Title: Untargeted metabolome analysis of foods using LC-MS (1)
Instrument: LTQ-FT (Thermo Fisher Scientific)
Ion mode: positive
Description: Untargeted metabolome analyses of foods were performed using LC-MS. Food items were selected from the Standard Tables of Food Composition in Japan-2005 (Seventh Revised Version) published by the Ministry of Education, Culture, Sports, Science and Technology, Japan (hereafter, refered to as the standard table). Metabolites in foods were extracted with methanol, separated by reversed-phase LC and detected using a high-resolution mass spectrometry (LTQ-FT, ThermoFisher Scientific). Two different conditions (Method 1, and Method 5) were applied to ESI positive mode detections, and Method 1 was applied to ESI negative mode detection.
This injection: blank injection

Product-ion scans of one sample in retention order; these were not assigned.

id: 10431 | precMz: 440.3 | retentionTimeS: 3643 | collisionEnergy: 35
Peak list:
122.0 = 84
136.9 = 66
161.1 = 46
199.2 = 225
209.2 = 123
220.9 = 306
223.1 = 51
264.1 = 91
272.2 = 79
299.2 = 77
303.2 = 301
304.3 = 71
321.1 = 214
324.4 = 317
351.5 = 96
352.6 = 180
353.2 = 70
366.0 = 279
381.1 = 119
403.1 = 89
404.7 = 193
405.4 = 89
422.3 = 999
423.3 = 202
432.1 = 152

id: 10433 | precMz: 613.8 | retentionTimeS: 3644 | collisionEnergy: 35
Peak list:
302.4 = 122
413.2 = 367
461.5 = 332
462.6 = 280
519.2 = 311
527.0 = 220
539.6 = 397
554.4 = 135
577.3 = 999
578.3 = 319
585.5 = 175
595.3 = 503
604.9 = 470

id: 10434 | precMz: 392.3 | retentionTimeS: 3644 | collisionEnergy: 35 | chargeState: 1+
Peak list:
127.9 = 59
130.8 = 60
139.1 = 134
141.0 = 114
144.7 = 84
147.2 = 45
149.1 = 999
149.9 = 58
165.3 = 108
166.8 = 408
167.9 = 150
174.8 = 190
190.9 = 85
207.1 = 58
209.1 = 69
218.9 = 60
221.1 = 101
231.3 = 69
253.3 = 295
259.4 = 116
277.8 = 284
278.8 = 369
279.9 = 941
287.3 = 55
289.3 = 96
291.5 = 88
307.1 = 60
321.2 = 151
325.2 = 182
343.0 = 193
348.5 = 184
351.3 = 49
356.2 = 168
356.9 = 411
374.3 = 810
375.3 = 548

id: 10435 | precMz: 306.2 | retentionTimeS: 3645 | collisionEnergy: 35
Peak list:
113.1 = 999
114.0 = 263
128.0 = 64
164.0 = 151
170.6 = 57
216.8 = 110
219.8 = 130
236.0 = 45
239.1 = 160
246.7 = 64
250.7 = 83
252.8 = 266
257.2 = 629
260.4 = 250
265.4 = 110
270.2 = 440
271.1 = 584
277.5 = 170
287.8 = 820
288.8 = 788
289.5 = 200
293.6 = 65

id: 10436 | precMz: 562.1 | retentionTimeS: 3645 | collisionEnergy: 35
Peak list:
165.2 = 62
167.2 = 239
169.2 = 47
211.2 = 135
282.4 = 272
337.0 = 186
339.2 = 87
342.6 = 62
376.4 = 78
407.4 = 90
416.9 = 486
446.4 = 297
456.4 = 135
467.8 = 87
493.8 = 350
495.4 = 390
515.1 = 241
516.1 = 74
530.2 = 365
531.6 = 92
541.6 = 522
543.4 = 999
544.2 = 491
544.9 = 211
562.4 = 206

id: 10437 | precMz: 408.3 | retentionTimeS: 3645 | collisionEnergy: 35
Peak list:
205.2 = 64
209.2 = 182
317.0 = 98
344.0 = 84
354.1 = 454
364.3 = 69
384.6 = 58
390.3 = 999
391.2 = 661

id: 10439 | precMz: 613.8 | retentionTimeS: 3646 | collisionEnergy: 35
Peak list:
252.2 = 96
294.9 = 214
385.3 = 723
397.4 = 265
408.8 = 179
419.2 = 145
427.2 = 199
437.1 = 454
523.4 = 283
533.2 = 235
554.6 = 184
568.3 = 720
577.2 = 276
578.3 = 566
583.2 = 139
595.5 = 999

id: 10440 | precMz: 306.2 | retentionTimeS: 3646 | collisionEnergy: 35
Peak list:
113.0 = 243
157.0 = 147
170.7 = 164
265.0 = 203
270.8 = 999
287.5 = 116
289.0 = 254

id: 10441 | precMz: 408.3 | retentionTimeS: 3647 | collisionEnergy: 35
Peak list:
149.2 = 301
155.1 = 974
181.1 = 377
220.1 = 999
251.9 = 327
255.3 = 980
323.2 = 161
351.3 = 319
355.3 = 229
359.1 = 418
372.1 = 300
397.6 = 778

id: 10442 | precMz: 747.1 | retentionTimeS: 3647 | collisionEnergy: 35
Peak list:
332.1 = 272
439.5 = 999

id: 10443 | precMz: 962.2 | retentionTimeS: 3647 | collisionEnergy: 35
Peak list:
574.2 = 103
623.8 = 159
778.6 = 96
856.8 = 735
859.9 = 264
898.0 = 108
900.5 = 146
928.7 = 999
944.5 = 277

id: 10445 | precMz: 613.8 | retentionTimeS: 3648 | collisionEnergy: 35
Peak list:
264.9 = 124
283.2 = 999
291.7 = 193
295.0 = 588
357.9 = 198
367.4 = 475
409.1 = 241
469.5 = 164
493.2 = 93
535.8 = 869
539.5 = 183
546.0 = 113
551.9 = 164
552.9 = 344
555.9 = 305
567.0 = 202
570.2 = 184
576.7 = 623
577.8 = 652
595.3 = 524
596.3 = 606

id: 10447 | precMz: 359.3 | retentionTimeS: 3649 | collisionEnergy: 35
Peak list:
251.2 = 44
265.0 = 21
271.1 = 32
288.5 = 37
296.0 = 72
299.4 = 34
309.4 = 28
310.2 = 102
313.2 = 27
323.2 = 149
323.8 = 44
328.9 = 28
341.3 = 999
359.1 = 27

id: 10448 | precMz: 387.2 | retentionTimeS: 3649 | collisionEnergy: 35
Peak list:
139.0 = 139
180.3 = 64
183.0 = 70
216.9 = 75
227.2 = 86
250.4 = 47
255.1 = 130
257.3 = 52
277.4 = 169
293.0 = 179
301.2 = 69
302.9 = 153
338.1 = 84
341.1 = 316
343.0 = 225
344.0 = 98
344.9 = 77
349.4 = 186
351.0 = 636
353.0 = 81
355.4 = 185
356.0 = 150
359.2 = 320
368.4 = 77
369.3 = 999
370.3 = 142

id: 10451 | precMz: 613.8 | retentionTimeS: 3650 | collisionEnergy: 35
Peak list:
502.7 = 648
516.8 = 484
526.8 = 480
556.6 = 408
567.9 = 999
575.9 = 527
577.4 = 399
596.2 = 516
597.1 = 492

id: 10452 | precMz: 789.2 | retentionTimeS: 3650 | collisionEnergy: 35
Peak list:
448.4 = 390
581.9 = 305
603.6 = 999
734.0 = 690
747.8 = 512
770.6 = 153
771.7 = 188
773.4 = 901
778.1 = 281

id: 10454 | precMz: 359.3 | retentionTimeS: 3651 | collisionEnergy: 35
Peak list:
193.9 = 29
207.7 = 20
227.1 = 39
247.3 = 93
251.3 = 22
265.4 = 64
266.7 = 50
268.2 = 30
270.3 = 25
283.2 = 28
295.4 = 25
300.9 = 43
305.2 = 31
309.1 = 20
310.4 = 44
313.1 = 71
317.1 = 83
318.3 = 56
323.4 = 130
324.4 = 39
326.7 = 48
330.8 = 20
339.0 = 41
341.2 = 999
342.1 = 85

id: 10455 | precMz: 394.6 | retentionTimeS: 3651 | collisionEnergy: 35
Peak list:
189.1 = 64
249.9 = 47
253.2 = 70
259.2 = 245
271.2 = 100
297.3 = 127
298.2 = 126
307.1 = 59
319.9 = 53
341.2 = 181
345.0 = 122
348.4 = 64
359.2 = 59
361.4 = 120
371.1 = 128
376.2 = 491
377.4 = 999

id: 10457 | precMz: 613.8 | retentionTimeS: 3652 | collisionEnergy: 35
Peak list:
278.5 = 367
365.5 = 479
464.3 = 238
516.0 = 210
530.8 = 999
539.9 = 115
575.4 = 545
577.8 = 485
594.9 = 127
595.7 = 614

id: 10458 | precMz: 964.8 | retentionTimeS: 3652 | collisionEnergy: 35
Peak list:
428.8 = 431
823.8 = 354
836.3 = 362
947.3 = 999

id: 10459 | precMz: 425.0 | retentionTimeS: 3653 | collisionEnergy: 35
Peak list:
153.0 = 205
164.1 = 129
253.1 = 84
257.0 = 179
262.3 = 432
267.2 = 93
271.1 = 129
276.3 = 215
278.1 = 441
282.0 = 162
289.0 = 320
293.5 = 129
298.1 = 145
311.2 = 423
327.4 = 138
337.3 = 201
337.9 = 103
339.3 = 278
351.7 = 702
354.0 = 244
361.2 = 147
363.5 = 111
364.1 = 220
365.3 = 183
367.2 = 66
371.0 = 999
378.8 = 307
384.2 = 420
388.8 = 83
400.4 = 130
406.6 = 485
407.4 = 804

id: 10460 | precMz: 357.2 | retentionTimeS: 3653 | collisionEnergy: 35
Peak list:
179.2 = 22
186.8 = 26
200.3 = 20
215.0 = 50
225.4 = 25
245.2 = 56
253.1 = 42
263.2 = 34
269.2 = 39
303.3 = 20
311.1 = 34
315.6 = 24
321.3 = 144
322.0 = 28
331.5 = 27
339.2 = 999
340.2 = 33

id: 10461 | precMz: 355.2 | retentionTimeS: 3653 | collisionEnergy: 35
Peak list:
121.0 = 29
145.2 = 27
155.4 = 36
185.2 = 32
210.8 = 29
223.1 = 48
237.2 = 25
241.1 = 60
246.8 = 27
267.1 = 34
270.9 = 25
277.1 = 32
293.2 = 28
299.3 = 44
308.2 = 23
309.4 = 72
311.3 = 31
313.9 = 432
319.2 = 130
331.5 = 64
337.2 = 999

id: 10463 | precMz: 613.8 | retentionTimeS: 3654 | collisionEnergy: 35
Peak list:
203.2 = 271
225.2 = 454
243.1 = 224
341.5 = 287
365.4 = 686
381.4 = 177
388.0 = 200
415.2 = 165
425.6 = 302
501.3 = 999
553.7 = 145
574.5 = 614
577.0 = 208
578.6 = 391
583.9 = 890
595.2 = 728
596.4 = 239
603.0 = 356

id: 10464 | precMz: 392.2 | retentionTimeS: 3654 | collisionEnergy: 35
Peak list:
127.2 = 380
149.1 = 810
150.0 = 975
153.2 = 380
165.2 = 204
168.1 = 710
169.2 = 263
187.3 = 75
191.3 = 234
193.0 = 393
238.2 = 182
251.6 = 259
260.4 = 167
261.8 = 764
271.3 = 226
278.8 = 163
280.0 = 970
294.9 = 286
298.4 = 76
308.5 = 422
320.1 = 92
329.1 = 84
333.9 = 162
341.2 = 80
343.0 = 464
345.7 = 919
355.2 = 100
356.6 = 993
357.3 = 299
364.3 = 137
374.4 = 999
375.1 = 879

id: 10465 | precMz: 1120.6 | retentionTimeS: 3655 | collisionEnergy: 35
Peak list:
443.8 = 496
789.9 = 568
954.0 = 951
961.2 = 999

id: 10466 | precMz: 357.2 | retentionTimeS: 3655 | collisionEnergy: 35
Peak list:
171.1 = 25
227.2 = 25
241.2 = 24
245.3 = 27
261.2 = 20
270.3 = 21
297.1 = 24
313.1 = 27
316.0 = 88
321.3 = 88
339.2 = 999

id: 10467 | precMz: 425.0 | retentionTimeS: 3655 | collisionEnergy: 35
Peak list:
141.0 = 34
170.1 = 179
213.2 = 76
214.3 = 85
249.2 = 82
265.1 = 55
266.9 = 38
275.2 = 74
288.8 = 53
305.3 = 70
311.4 = 31
346.5 = 62
353.1 = 409
365.2 = 107
370.4 = 110
375.9 = 237
383.0 = 140
387.2 = 149
406.8 = 999
407.4 = 294
410.7 = 188

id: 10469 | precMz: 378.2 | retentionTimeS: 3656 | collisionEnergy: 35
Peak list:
107.0 = 99
111.0 = 82
126.8 = 254
141.0 = 193
145.0 = 152
149.3 = 93
151.0 = 527
153.0 = 110
154.8 = 141
160.9 = 151
165.9 = 195
169.1 = 78
171.1 = 180
177.1 = 147
187.0 = 184
193.2 = 171
195.4 = 258
199.2 = 311
207.0 = 384
216.9 = 262
221.2 = 202
224.5 = 151
228.6 = 170
239.1 = 179
258.7 = 92
265.4 = 213
276.2 = 250
288.8 = 272
291.4 = 216
301.2 = 135
309.4 = 116
327.3 = 110
329.2 = 360
343.1 = 756
360.0 = 776
361.0 = 999

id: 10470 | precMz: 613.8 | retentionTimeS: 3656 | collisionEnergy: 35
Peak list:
231.4 = 161
281.1 = 248
365.5 = 166
467.1 = 160
520.1 = 339
539.8 = 758
568.0 = 281
596.5 = 999

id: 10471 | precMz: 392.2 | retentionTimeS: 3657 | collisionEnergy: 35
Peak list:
113.0 = 264
124.0 = 40
145.2 = 86
149.0 = 742
152.6 = 36
155.0 = 108
156.7 = 43
159.1 = 118
164.0 = 34
166.9 = 287
168.1 = 273
169.0 = 200
179.0 = 78
181.1 = 185
233.2 = 60
261.4 = 236
264.6 = 58
267.3 = 159
271.0 = 56
279.0 = 83
280.1 = 77
295.4 = 90
296.1 = 82
304.2 = 100
333.4 = 165
334.3 = 74
342.5 = 208
343.5 = 187
356.2 = 218
356.9 = 999
374.4 = 547

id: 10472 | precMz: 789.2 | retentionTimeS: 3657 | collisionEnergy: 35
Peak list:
265.5 = 196
382.2 = 343
579.5 = 999
603.5 = 298
660.7 = 292
745.3 = 864
776.0 = 231

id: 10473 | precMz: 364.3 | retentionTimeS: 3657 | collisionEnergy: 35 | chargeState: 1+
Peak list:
105.1 = 223
111.1 = 355
123.0 = 179
140.3 = 105
169.1 = 519
175.7 = 160
193.3 = 164
205.2 = 50
209.2 = 55
216.7 = 92
256.9 = 111
265.0 = 70
271.2 = 184
276.1 = 60
277.3 = 239
296.9 = 89
311.0 = 113
311.6 = 273
312.9 = 131
315.1 = 202
322.0 = 151
323.1 = 329
328.3 = 703
329.1 = 683
332.9 = 128
346.2 = 919
347.0 = 999

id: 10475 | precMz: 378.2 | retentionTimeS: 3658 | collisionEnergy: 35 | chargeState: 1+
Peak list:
131.1 = 115
133.2 = 137
144.7 = 497
171.3 = 912
195.1 = 160
198.8 = 137
207.2 = 505
221.1 = 486
263.3 = 327
270.4 = 363
275.3 = 291
288.9 = 413
307.2 = 216
323.6 = 160
343.0 = 526
360.4 = 982
361.2 = 999

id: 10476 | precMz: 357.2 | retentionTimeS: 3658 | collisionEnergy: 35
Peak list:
161.1 = 21
197.2 = 37
209.2 = 86
213.2 = 35
226.9 = 46
265.3 = 85
269.3 = 62
299.2 = 37
303.4 = 33
312.4 = 21
315.0 = 25
315.8 = 49
320.3 = 22
321.4 = 51
327.3 = 21
339.3 = 999
347.8 = 35

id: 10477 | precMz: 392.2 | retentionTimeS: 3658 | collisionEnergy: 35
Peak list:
135.0 = 150
137.0 = 323
149.1 = 999
155.0 = 126
167.7 = 619
170.8 = 107
225.1 = 178
260.7 = 496
280.1 = 896
332.1 = 400
337.3 = 239
340.5 = 100
343.0 = 84
346.8 = 130
350.9 = 92
372.5 = 220
374.7 = 853

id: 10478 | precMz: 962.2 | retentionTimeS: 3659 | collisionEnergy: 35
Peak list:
540.0 = 999
877.9 = 143
962.5 = 265

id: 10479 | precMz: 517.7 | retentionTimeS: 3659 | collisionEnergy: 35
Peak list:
237.4 = 238
268.5 = 384
336.6 = 999
353.2 = 399
379.3 = 437
402.1 = 299
429.1 = 322
443.6 = 197
476.5 = 536
499.4 = 291
500.2 = 134

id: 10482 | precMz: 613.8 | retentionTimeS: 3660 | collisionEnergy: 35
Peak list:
285.0 = 999
492.3 = 266
495.3 = 247
499.2 = 678
551.5 = 678
553.3 = 879
568.2 = 143
598.8 = 488
600.1 = 975
601.0 = 367

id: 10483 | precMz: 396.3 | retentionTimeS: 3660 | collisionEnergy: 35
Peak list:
118.9 = 37
128.1 = 34
151.1 = 40
180.9 = 89
213.0 = 40
235.2 = 72
239.6 = 37
251.1 = 83
253.2 = 48
309.4 = 104
318.5 = 116
329.0 = 66
335.0 = 80
336.2 = 77
338.1 = 25
339.9 = 56
342.0 = 100
345.4 = 37
346.5 = 74
350.2 = 152
353.4 = 106
354.3 = 28
355.3 = 46
365.2 = 55
378.2 = 999
379.4 = 31
387.0 = 43
